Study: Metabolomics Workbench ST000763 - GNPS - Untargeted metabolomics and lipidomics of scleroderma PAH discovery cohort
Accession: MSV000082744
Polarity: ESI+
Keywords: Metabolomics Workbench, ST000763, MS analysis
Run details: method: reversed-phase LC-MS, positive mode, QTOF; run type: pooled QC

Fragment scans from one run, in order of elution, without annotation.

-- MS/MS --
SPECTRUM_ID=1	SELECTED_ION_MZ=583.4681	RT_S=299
Peak|mz|rel_int
1|59.0657|12
2|88.0785|11
3|88.1096|31
4|211.1031|23
5|219.1729|44
6|425.3363|32
7|523.0930|18
8|523.3028|108
9|523.3561|9
10|548.5287|37
11|566.4035|140
12|566.4774|37
13|583.4701|999

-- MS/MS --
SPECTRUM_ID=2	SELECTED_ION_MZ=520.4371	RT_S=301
Peak|mz|rel_int
1|88.0776|106
2|88.1135|999
3|100.1161|51
4|133.0823|24
5|133.0953|24
6|184.0722|111
7|307.1077|36
8|377.0906|119
9|386.2999|91
10|415.2709|21
11|437.2643|21
12|459.2865|66
13|460.1702|66
14|460.2747|88
15|502.3552|46
16|503.2319|92
17|503.3004|204
18|503.3183|156
19|520.4382|823

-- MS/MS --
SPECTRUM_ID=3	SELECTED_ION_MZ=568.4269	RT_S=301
Peak|mz|rel_int
1|145.1003|45
2|171.1189|16
3|185.1412|154
4|195.1218|18
5|476.3431|55
6|476.3585|27
7|568.4326|999

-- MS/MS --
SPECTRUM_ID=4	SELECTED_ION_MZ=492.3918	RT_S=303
Peak|mz|rel_int
1|59.0632|276
2|100.1114|102
3|101.1125|150
4|102.1265|279
5|102.1389|67
6|251.0442|204
7|307.1101|273
8|363.1730|633
9|419.2340|481
10|475.2932|480
11|475.3185|177
12|492.3903|999

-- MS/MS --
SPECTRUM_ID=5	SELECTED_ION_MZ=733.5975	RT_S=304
Peak|mz|rel_int
1|184.0733|293
2|675.5449|999
3|733.5961|166

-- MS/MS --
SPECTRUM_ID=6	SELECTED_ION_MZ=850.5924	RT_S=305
Peak|mz|rel_int
1|184.0735|197
2|832.5884|948
3|850.5908|999

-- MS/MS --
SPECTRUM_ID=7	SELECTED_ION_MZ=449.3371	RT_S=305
Peak|mz|rel_int
1|59.0631|716
2|298.2882|48
3|449.3425|999

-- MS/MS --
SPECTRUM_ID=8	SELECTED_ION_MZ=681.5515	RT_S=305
Peak|mz|rel_int
1|59.0629|8
2|271.2097|9
3|468.4739|30
4|474.4583|15
5|498.4850|167
6|509.1874|24
7|565.2504|24
8|621.3120|117
9|622.3420|9
10|622.4800|329
11|664.4684|8
12|675.5472|7
13|681.5530|999

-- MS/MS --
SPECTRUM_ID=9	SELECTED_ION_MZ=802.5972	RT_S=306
Peak|mz|rel_int
1|184.0737|205
2|784.5830|999
3|802.5920|648

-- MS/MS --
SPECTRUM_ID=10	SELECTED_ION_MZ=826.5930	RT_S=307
Peak|mz|rel_int
1|184.0725|171
2|549.4966|34
3|643.5323|19
4|765.4684|16
5|766.4877|41
6|767.5134|70
7|808.5859|766
8|809.5429|24
9|826.5849|999

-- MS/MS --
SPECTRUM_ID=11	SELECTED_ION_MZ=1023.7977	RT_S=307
Peak|mz|rel_int
1|184.0720|56
2|514.4465|95
3|518.4769|32
4|518.4993|32
5|519.4968|48
6|638.4478|124
7|675.5460|789
8|697.5229|507
9|698.5292|93
10|1005.6697|189
11|1023.7979|999

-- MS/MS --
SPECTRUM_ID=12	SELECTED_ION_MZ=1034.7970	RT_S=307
Peak|mz|rel_int
1|514.4487|32
2|638.4506|200
3|644.3079|38
4|697.5244|999
5|1034.7878|461

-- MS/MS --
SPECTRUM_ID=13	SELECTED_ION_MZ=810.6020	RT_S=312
Peak|mz|rel_int
1|184.0742|157
2|541.4846|10
3|723.5430|20
4|725.5623|42
5|752.5239|47
6|792.5907|432
7|810.5992|999

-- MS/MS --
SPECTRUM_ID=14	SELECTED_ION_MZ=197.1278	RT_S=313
Peak|mz|rel_int
1|113.0394|48
2|113.9522|144
3|155.0898|335
4|155.9805|280
5|197.1315|999

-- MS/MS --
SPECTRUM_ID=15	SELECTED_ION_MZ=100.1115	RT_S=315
Peak|mz|rel_int
1|53.0407|47
2|55.0577|998
3|58.0664|38
4|83.0877|847
5|100.1145|999

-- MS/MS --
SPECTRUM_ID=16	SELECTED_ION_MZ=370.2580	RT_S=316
Peak|mz|rel_int
1|79.0522|22
2|86.0962|34
3|100.1160|24
4|118.9210|40
5|136.9303|21
6|162.9467|197
7|163.9516|31
8|184.0755|41
9|211.1043|9
10|222.0215|18
11|262.2546|197
12|355.2585|34
13|361.2490|131
14|361.2626|23
15|370.2589|999

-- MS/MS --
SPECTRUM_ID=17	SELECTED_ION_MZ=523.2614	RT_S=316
Peak|mz|rel_int
1|77.0404|17
2|107.0496|101
3|121.0644|11
4|131.0555|11
5|131.0820|29
6|141.0673|29
7|144.0615|23
8|145.0671|8
9|159.0201|60
10|159.0793|372
11|215.0836|28
12|253.1203|26
13|523.2626|999

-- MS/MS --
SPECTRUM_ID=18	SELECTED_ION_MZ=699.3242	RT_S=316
Peak|mz|rel_int
1|119.0838|325
2|184.0745|50
3|639.1389|94
4|639.1767|846
5|654.4329|999
6|654.4565|381
7|654.4849|381

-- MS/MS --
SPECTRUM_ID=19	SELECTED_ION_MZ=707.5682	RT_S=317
Peak|mz|rel_int
1|494.4947|25
2|500.4798|22
3|518.4876|11
4|524.4985|161
5|648.4937|231
6|648.5524|6
7|677.9842|5
8|707.5690|999

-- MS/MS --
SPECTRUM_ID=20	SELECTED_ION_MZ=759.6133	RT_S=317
Peak|mz|rel_int
1|184.0743|260
2|701.5628|999

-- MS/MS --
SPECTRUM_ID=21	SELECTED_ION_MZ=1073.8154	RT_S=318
Peak|mz|rel_int
1|540.4793|51
2|664.4690|140
3|723.5435|999
4|1073.8162|649

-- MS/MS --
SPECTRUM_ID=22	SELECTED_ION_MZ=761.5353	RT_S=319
Peak|mz|rel_int
1|109.0822|53
2|184.0738|393
3|185.0749|85
4|219.1742|56
5|444.2252|48
6|472.7884|60
7|540.4761|66
8|602.5115|81
9|614.1778|54
10|616.1797|56
11|664.4439|61
12|701.9918|83
13|702.5551|138
14|702.5767|169
15|703.5682|999
16|723.4930|38
17|723.5330|171
18|723.5573|141
19|731.5265|186
20|731.5556|54
21|743.5195|49
22|743.5555|39

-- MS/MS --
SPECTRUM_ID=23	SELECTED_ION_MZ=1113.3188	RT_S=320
Peak|mz|rel_int
1|664.4645|48
2|664.4999|79
3|683.2607|34
4|711.5723|35
5|723.5447|999
6|724.5449|310
7|725.5615|106
8|801.5201|50
9|849.5901|51
10|1082.2849|29
11|1082.3162|155
12|1082.3440|58

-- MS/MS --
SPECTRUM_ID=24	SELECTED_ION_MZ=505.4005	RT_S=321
Peak|mz|rel_int
1|59.0632|356
2|84.0775|21
3|371.3008|9
4|488.3467|34
5|505.3991|999

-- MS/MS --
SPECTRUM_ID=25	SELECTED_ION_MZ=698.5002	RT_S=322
Peak|mz|rel_int
1|119.0854|104
2|267.2699|7
3|385.2954|19
4|413.3251|24
5|515.3645|11
6|515.4606|6
7|519.3645|24
8|533.3524|6
9|533.3830|22
10|639.4664|12
11|653.4396|315
12|698.4996|999

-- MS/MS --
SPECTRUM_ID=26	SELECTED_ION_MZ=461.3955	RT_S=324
Peak|mz|rel_int
1|155.0707|42
2|177.0871|179
3|179.0708|45
4|233.1512|51
5|378.2124|326
6|429.3786|750
7|461.4010|999

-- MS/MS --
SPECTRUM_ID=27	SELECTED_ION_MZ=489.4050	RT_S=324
Peak|mz|rel_int
1|59.0637|193
2|84.0804|28
3|431.3799|63
4|489.4099|999

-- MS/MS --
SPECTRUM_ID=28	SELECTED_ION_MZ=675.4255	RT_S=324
Peak|mz|rel_int
1|184.0746|909
2|615.1829|103
3|616.1910|50
4|617.1660|25
5|617.1784|37
6|657.5374|51
7|675.4191|999

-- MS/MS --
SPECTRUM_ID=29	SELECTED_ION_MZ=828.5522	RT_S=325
Peak|mz|rel_int
1|184.0733|131
2|644.4799|10
3|645.4828|30
4|672.4203|15
5|768.4716|14
6|769.4641|32
7|810.5967|428
8|828.5502|999

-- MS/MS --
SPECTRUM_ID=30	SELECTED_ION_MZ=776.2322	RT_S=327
Peak|mz|rel_int
1|147.0656|12
2|184.0737|22
3|207.0326|21
4|221.0854|12
5|223.0640|60
6|266.9998|62
7|281.0510|189
8|297.0826|51
9|326.9651|13
10|341.0202|164
11|355.0714|416
12|371.1024|433
13|389.1152|26
14|415.0414|33
15|429.0910|210
16|445.1203|236
17|503.1064|167
18|519.1414|55
19|741.1933|194
20|773.7504|9
21|776.2338|999

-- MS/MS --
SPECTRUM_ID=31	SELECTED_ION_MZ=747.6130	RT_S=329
Peak|mz|rel_int
1|184.0734|324
2|689.5597|999
3|747.6055|359

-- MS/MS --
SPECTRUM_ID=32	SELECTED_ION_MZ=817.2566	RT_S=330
Peak|mz|rel_int
1|59.0624|93
2|179.1070|43
3|184.0754|47
4|219.1765|131
5|470.2358|90
6|632.3159|12
7|688.3962|24
8|711.5436|61
9|730.5042|25
10|754.5002|13
11|758.5668|25
12|759.5545|51
13|759.6042|38
14|765.0355|38
15|800.5289|173
16|817.2636|999

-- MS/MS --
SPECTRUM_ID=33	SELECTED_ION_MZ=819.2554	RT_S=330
Peak|mz|rel_int
1|59.0631|141
2|180.1148|59
3|184.0748|89
4|220.1735|65
5|616.1969|398
6|760.4456|80
7|776.5087|122
8|789.4944|41
9|802.5329|124
10|819.2645|999

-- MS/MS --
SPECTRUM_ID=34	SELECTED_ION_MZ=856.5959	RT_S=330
Peak|mz|rel_int
1|59.0646|131
2|184.0737|423
3|478.3445|75
4|576.3879|20
5|628.2905|64
6|673.5588|66
7|713.5310|23
8|751.5490|70
9|754.5188|94
10|755.5403|23
11|755.5539|105
12|791.5540|24
13|796.5112|237
14|796.5332|70
15|798.5646|999
16|825.5092|220
17|838.6186|148

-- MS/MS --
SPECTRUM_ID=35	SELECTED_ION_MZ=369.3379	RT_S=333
Peak|mz|rel_int
1|57.0711|187
2|69.0716|514
3|81.0689|111
4|85.0641|999
5|95.0833|181
6|101.1091|415
7|111.1165|217
8|127.0829|140
9|149.1307|151
10|155.0815|128
11|176.1157|246
12|185.1271|253
13|197.1249|434
14|223.1584|370
15|249.2576|293
16|267.2646|708
17|268.1202|811
18|268.1438|101
19|309.0473|544
20|310.1736|327
21|352.1139|465
22|352.1761|697

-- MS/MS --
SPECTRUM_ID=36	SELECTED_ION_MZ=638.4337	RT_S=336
Peak|mz|rel_int
1|88.1140|120
2|271.2084|22
3|279.1164|20
4|335.1818|44
5|453.1214|49
6|509.1860|181
7|565.2510|175
8|621.3129|999
9|638.4340|485

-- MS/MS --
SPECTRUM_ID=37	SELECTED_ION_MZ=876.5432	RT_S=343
Peak|mz|rel_int
1|184.0723|8
2|599.5125|9
3|671.4899|7
4|693.4243|6
5|693.4855|113
6|693.5401|5
7|693.5603|9
8|719.4756|9
9|778.5406|62
10|779.5511|9
11|794.5034|8
12|816.4468|10
13|816.5130|16
14|817.4789|118
15|831.5475|11
16|845.5332|6
17|854.5192|7
18|858.6106|6
19|873.7394|8
20|876.5554|999

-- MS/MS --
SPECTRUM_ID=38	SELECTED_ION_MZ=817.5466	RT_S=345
Peak|mz|rel_int
1|179.1053|67
2|184.0732|63
3|203.1458|12
4|219.1737|326
5|235.1703|21
6|518.2584|20
7|518.2764|18
8|519.2737|17
9|583.5201|17
10|632.3210|18
11|632.3436|13
12|688.3840|39
13|730.5295|45
14|744.4590|92
15|758.4708|11
16|758.5517|38
17|759.5635|234
18|778.5681|10
19|780.5391|14
20|800.4979|12
21|800.5455|15
22|817.5405|999

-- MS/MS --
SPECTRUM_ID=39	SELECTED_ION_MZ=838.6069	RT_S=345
Peak|mz|rel_int
1|184.0729|125
2|780.5532|999
3|838.6075|195

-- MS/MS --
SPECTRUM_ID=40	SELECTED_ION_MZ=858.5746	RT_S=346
Peak|mz|rel_int
1|178.1156|13
2|184.0717|146
3|185.0758|23
4|262.0460|32
5|544.3270|17
6|544.3639|29
7|576.3719|24
8|673.4371|19
9|756.5576|54
10|756.5828|20
11|757.5546|202
12|758.5670|85
13|766.5676|27
14|776.5128|21
15|799.5049|14
16|800.5613|47
17|800.5973|31
18|858.5845|999

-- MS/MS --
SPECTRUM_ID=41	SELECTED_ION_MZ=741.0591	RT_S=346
Peak|mz|rel_int
1|146.9828|47
2|184.0757|401
3|542.4890|208
4|595.4702|85
5|666.4492|60
6|666.4728|60
7|666.4958|221
8|682.4615|81
9|703.5417|41
10|703.5798|747
11|703.6141|21
12|719.4539|209
13|719.4982|83
14|725.5555|999
15|726.5610|42

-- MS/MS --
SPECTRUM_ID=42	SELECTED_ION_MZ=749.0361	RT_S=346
Peak|mz|rel_int
1|184.0697|32
2|444.2022|63
3|476.3159|52
4|502.3318|120
5|621.9296|30
6|722.5339|32
7|728.8740|16
8|749.0417|999

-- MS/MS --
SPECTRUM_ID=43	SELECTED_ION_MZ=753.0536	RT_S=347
Peak|mz|rel_int
1|184.0740|411
2|524.3073|72
3|542.4895|134
4|619.4702|299
5|666.4492|35
6|666.4866|273
7|666.5128|46
8|703.5262|36
9|703.5760|881
10|703.6171|36
11|704.5766|24
12|725.5551|999
13|726.5344|49
14|743.4354|86
15|743.4609|80
16|743.4807|37
17|753.0629|74

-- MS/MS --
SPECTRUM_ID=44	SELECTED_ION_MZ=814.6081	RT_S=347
Peak|mz|rel_int
1|184.0732|142
2|756.5554|999
3|814.6031|188

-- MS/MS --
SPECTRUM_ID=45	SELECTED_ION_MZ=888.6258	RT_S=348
Peak|mz|rel_int
1|184.0732|74
2|341.3089|36
3|342.3031|61
4|627.5334|188
5|628.5376|999
6|830.5713|402

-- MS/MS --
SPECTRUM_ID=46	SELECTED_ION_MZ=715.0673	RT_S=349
Peak|mz|rel_int
1|124.9996|26
2|146.9861|23
3|184.0729|576
4|185.0798|73
5|264.2823|31
6|502.5065|32
7|503.5202|21
8|520.5109|32
9|542.4709|22
10|542.4940|171
11|543.4830|116
12|543.5076|95
13|573.4747|102
14|574.4913|91
15|666.4783|357
16|667.4906|359
17|685.5115|99
18|703.5365|44
19|703.5765|918
20|704.5817|999
21|715.0654|658

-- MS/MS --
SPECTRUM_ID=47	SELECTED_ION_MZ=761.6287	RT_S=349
Peak|mz|rel_int
1|184.0739|242
2|703.5773|999
3|761.6261|127

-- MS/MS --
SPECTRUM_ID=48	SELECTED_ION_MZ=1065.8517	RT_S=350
Peak|mz|rel_int
1|184.0736|183
2|542.4741|36
3|666.4893|154
4|703.5742|999
5|704.5859|63
6|725.5602|827
7|726.5744|25
8|1065.8453|386

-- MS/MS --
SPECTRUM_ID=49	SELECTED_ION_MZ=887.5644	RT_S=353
Peak|mz|rel_int
1|341.3055|95
2|622.4871|30
3|627.5358|999
4|746.4879|37
5|802.5406|25
6|804.5601|26
7|805.5529|258
8|887.5606|595

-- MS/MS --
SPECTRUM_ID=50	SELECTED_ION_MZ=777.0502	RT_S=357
Peak|mz|rel_int
1|125.0006|30
2|184.0737|999
3|478.3321|23
4|502.3340|48
5|503.3316|26
6|627.5378|39
7|692.5008|32
8|725.5536|64
9|745.4811|25
10|751.5721|116
11|752.5891|26
12|762.0405|27
13|762.5491|85
14|763.0486|93
15|769.4690|20
16|777.0490|604

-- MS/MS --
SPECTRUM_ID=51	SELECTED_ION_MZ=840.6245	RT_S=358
Peak|mz|rel_int
1|184.0732|127
2|782.5695|999
3|840.6190|243

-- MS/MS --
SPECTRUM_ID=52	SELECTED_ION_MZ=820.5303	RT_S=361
Peak|mz|rel_int
1|162.9562|24
2|184.0736|85
3|185.0765|8
4|637.4608|41
5|733.5688|28
6|733.5949|9
7|752.5585|19
8|761.4518|166
9|761.5060|10
10|817.8917|17
11|820.5291|999

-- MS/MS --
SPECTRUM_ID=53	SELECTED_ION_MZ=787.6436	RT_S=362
Peak|mz|rel_int
1|184.0745|451
2|185.0799|49
3|186.0781|34
4|472.2455|21
5|604.5378|54
6|646.4796|25
7|692.5012|26
8|727.5644|92
9|727.5886|56
10|728.4572|37
11|728.5164|27
12|729.5924|999
13|770.5348|24
14|770.5619|62
15|782.5534|41
16|782.5892|31

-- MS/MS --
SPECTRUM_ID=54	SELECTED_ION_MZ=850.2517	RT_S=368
Peak|mz|rel_int
1|184.0733|25
2|207.0289|19
3|223.0592|21
4|267.0002|59
5|281.0516|101
6|297.0860|27
7|341.0193|117
8|355.0687|369
9|371.1039|278
10|415.0298|22
11|429.0906|176
12|445.1212|159
13|463.1320|30
14|503.0963|11
15|503.1193|53
16|519.1209|9
17|519.1425|26
18|577.1267|41
19|790.5549|11
20|792.6084|11
21|815.2133|123
22|850.2503|999

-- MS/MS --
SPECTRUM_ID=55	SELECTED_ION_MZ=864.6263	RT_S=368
Peak|mz|rel_int
1|184.0734|106
2|806.5701|999
3|864.6220|200

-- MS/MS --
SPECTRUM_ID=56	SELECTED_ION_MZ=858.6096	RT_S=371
Peak|mz|rel_int
1|184.0734|225
2|633.4348|15
3|758.5699|481
4|759.5710|231
5|798.5264|24
6|858.5996|999

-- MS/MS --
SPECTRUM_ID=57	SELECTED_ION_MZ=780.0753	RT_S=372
Peak|mz|rel_int
1|146.9826|34
2|184.0729|409
3|185.0771|57
4|186.0814|25
5|575.4940|21
6|575.5218|21
7|597.4830|135
8|721.4777|178
9|758.5685|762
10|759.5729|999
11|760.5745|455

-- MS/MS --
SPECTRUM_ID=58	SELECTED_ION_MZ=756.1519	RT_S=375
Peak|mz|rel_int
1|124.9975|23
2|184.0725|999
3|185.0770|42

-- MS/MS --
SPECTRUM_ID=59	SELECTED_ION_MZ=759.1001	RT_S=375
Peak|mz|rel_int
1|86.0977|34
2|125.0001|70
3|184.0728|999
4|756.1463|22

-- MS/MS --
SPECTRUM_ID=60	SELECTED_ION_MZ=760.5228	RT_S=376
Peak|mz|rel_int
1|86.0978|25
2|125.0002|63
3|184.0729|999
4|185.0760|535
5|186.0778|273
6|758.1452|82

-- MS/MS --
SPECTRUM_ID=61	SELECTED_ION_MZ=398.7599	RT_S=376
Peak|mz|rel_int
1|124.9990|29
2|163.0210|25
3|295.1909|112
4|319.1942|999
5|398.7588|287

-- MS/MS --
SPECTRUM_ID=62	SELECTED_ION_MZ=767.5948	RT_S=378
Peak|mz|rel_int
1|184.0729|408
2|185.0753|42
3|579.5346|88
4|580.5364|42
5|581.5456|22
6|582.5447|71
7|626.5250|53
8|758.5701|999
9|759.5741|882
10|760.5779|27

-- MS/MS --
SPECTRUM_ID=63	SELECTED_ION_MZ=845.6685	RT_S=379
Peak|mz|rel_int
1|184.0733|132
2|758.5715|999
3|787.5896|57
4|808.5900|38
